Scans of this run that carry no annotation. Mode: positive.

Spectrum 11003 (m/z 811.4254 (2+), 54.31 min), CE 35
Mass  RA %
666.529  6
679.781  22
680.445  22
681.101  10
722.663  13
736.612  100
737.508  21
788.053  19
793.483  9
801.715  6
1065.473  6
1164.564  14
1165.577  11
1221.532  6

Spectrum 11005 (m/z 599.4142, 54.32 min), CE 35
Mass  RA %
207.145  8
221.252  43
223.177  8
247.230  9
281.279  13
299.249  14
365.308  9
373.311  8
387.330  10
391.197  12
489.288  11
507.273  100
563.444  12
581.378  64

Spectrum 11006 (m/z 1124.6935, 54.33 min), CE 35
Mass  RA %
864.641  2
994.595  3
995.615  7
1038.681  5
1065.630  40
1066.631  100
1067.708  7
1095.857  2
1096.626  4
1105.751  10
1106.654  22

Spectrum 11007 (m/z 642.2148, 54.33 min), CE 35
Mass  RA %
191.047  4
207.140  13
223.143  21
266.981  29
281.083  10
296.976  8
341.146  9
355.043  84
370.966  100
429.119  22
444.878  42
592.851  7
623.380  11
624.395  6

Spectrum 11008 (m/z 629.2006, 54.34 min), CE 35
Mass  RA %
221.120  20
371.813  41
415.231  47
416.302  24
417.445  32
430.130  15
516.320  20
526.360  16
556.898  17
569.418  17
571.904  19
593.606  47
610.563  80
611.358  100

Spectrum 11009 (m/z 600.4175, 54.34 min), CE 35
Mass  RA %
207.238  12
221.142  43
281.093  14
299.188  14
377.308  12
391.342  18
419.398  12
441.274  11
489.393  11
507.284  100
508.324  44
563.417  18
581.368  87
582.400  41

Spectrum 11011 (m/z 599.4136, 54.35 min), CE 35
Mass  RA %
221.134  38
281.255  11
287.246  8
299.213  13
365.299  8
373.316  9
377.128  8
391.410  10
419.269  9
441.346  11
489.298  10
507.308  100
563.325  11
581.318  56

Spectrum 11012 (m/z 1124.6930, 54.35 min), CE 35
Mass  RA %
994.694  3
995.625  7
1038.729  3
1065.636  35
1066.633  100
1067.619  7
1096.624  4
1105.664  8
1106.613  27

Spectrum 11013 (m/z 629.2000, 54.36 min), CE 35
Mass  RA %
300.041  12
370.955  11
393.395  11
415.268  20
425.224  11
427.999  14
455.387  14
536.506  24
537.328  20
582.679  13
596.617  15
597.296  17
610.705  100
611.600  56

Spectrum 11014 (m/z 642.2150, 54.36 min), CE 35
Mass  RA %
207.167  13
223.040  25
267.045  25
281.118  10
297.039  7
341.045  10
355.057  72
370.965  100
429.133  24
444.263  4
444.925  36
549.475  4
623.404  17
624.458  5

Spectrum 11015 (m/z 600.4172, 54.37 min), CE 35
Mass  RA %
209.246  10
221.203  43
233.261  10
281.183  13
299.277  12
377.137  10
391.310  19
419.311  10
441.337  10
507.354  100
508.342  29
563.464  12
581.360  68
582.404  27

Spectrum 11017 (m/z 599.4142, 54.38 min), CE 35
Mass  RA %
203.144  10
207.238  11
209.127  10
221.169  48
281.201  18
299.261  13
365.385  11
391.370  16
419.263  9
431.165  9
489.371  10
507.295  100
563.449  12
581.376  65

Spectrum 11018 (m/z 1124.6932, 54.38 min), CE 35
Mass  RA %
864.467  2
994.584  4
995.612  7
1037.597  2
1038.612  3
1065.664  47
1066.627  100
1067.537  6
1095.797  2
1096.759  2
1105.645  11
1106.606  25

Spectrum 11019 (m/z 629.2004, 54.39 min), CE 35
Mass  RA %
333.138  17
355.157  17
371.127  19
371.998  25
415.181  100
536.707  16
565.451  19
583.359  20
591.774  16
593.529  31
597.290  17
610.431  78
611.397  99
613.349  21

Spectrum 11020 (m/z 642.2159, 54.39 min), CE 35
Mass  RA %
207.091  14
223.020  23
267.016  28
281.168  11
296.981  7
341.070  9
355.081  80
370.975  100
429.119  23
444.910  39
549.490  4
592.814  7
623.346  15
624.500  7

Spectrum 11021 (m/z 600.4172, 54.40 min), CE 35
Mass  RA %
203.121  9
209.248  9
221.218  39
233.254  10
281.285  11
299.322  10
365.222  8
377.307  10
391.209  19
507.344  100
508.389  42
563.375  11
581.396  68
582.501  30

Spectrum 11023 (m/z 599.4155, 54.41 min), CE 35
Mass  RA %
207.115  8
221.186  35
247.046  8
281.255  11
299.311  11
365.379  7
377.226  8
391.334  14
441.430  8
489.380  8
507.337  100
543.310  7
563.373  11
581.352  58

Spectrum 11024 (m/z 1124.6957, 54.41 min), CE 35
Mass  RA %
864.559  2
994.603  3
995.615  6
1038.616  4
1065.669  38
1066.630  100
1067.593  7
1096.737  3
1105.667  8
1106.656  26
1107.730  2

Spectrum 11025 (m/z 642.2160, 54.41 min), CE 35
Mass  RA %
207.137  15
223.027  22
267.067  26
281.041  11
296.948  8
341.131  9
355.084  79
370.926  100
429.114  28
444.985  39
583.418  5
592.837  7
623.351  15
624.391  6

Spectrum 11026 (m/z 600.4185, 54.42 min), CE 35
Mass  RA %
207.188  8
209.166  8
221.167  38
299.306  10
365.355  8
377.279  9
391.289  12
419.359  9
441.225  9
507.339  100
508.315  26
563.441  11
581.418  69
582.444  27

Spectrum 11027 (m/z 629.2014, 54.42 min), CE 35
Mass  RA %
223.163  12
300.292  14
355.058  11
360.437  10
371.242  20
372.113  9
415.196  56
430.185  9
582.722  11
593.408  19
595.294  9
597.433  19
610.508  100
611.440  44

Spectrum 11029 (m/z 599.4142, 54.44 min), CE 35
Mass  RA %
207.053  7
221.175  36
247.136  6
281.241  10
299.208  11
377.277  6
387.205  6
391.429  9
419.346  6
441.434  7
489.376  7
507.315  100
563.334  8
581.329  44

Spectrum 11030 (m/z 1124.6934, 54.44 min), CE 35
Mass  RA %
864.628  2
994.660  6
995.641  5
1037.755  3
1038.703  3
1065.693  67
1066.653  100
1067.627  5
1096.755  4
1105.665  14
1106.631  25

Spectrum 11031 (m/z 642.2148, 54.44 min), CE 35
Mass  RA %
207.118  18
223.034  20
267.117  31
281.112  12
297.010  7
341.040  11
355.162  80
370.918  100
429.049  26
444.936  39
583.193  8
592.763  6
623.348  16
624.336  11

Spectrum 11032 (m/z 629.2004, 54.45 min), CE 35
Mass  RA %
415.149  85
416.206  29
436.145  16
502.854  31
570.502  26
583.822  21
585.758  21
592.526  24
593.394  30
597.239  69
598.469  18
601.479  22
610.748  95
611.612  100

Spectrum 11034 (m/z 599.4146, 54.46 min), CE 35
Mass  RA %
207.177  6
209.193  5
221.106  22
223.095  5
233.175  5
247.282  6
281.157  7
364.234  7
377.261  6
391.156  9
441.393  6
507.365  100
563.359  7
581.412  34

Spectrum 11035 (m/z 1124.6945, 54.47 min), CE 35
Mass  RA %
864.596  2
994.663  3
995.640  8
1038.674  5
1065.752  43
1066.638  100
1067.681  8
1096.739  4
1105.797  10
1106.642  25
1107.656  2

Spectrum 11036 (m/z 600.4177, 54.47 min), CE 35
Mass  RA %
207.233  6
221.144  30
251.204  6
281.191  7
299.147  7
377.334  9
391.221  9
419.395  8
441.237  6
507.349  100
508.343  33
563.484  10
581.367  57
582.387  21

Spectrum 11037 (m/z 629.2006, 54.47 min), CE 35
Mass  RA %
356.151  42
415.145  48
505.960  21
531.099  19
537.398  20
568.520  21
593.110  31
596.765  22
597.416  50
601.389  23
610.518  71
611.204  100
612.157  20
613.530  27

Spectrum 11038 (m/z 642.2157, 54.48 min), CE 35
Mass  RA %
190.925  5
207.029  11
223.030  20
267.016  29
281.167  13
296.965  9
341.019  9
355.063  80
370.947  100
429.026  27
444.965  43
583.332  5
592.779  9
623.326  11

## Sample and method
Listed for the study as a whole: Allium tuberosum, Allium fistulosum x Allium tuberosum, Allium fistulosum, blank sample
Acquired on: LTQ-FT (Thermo Fisher Scientific)
Run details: tissue: leaf; organism: Allium fistulosum; cultivar: Nissatonegi
Dataset: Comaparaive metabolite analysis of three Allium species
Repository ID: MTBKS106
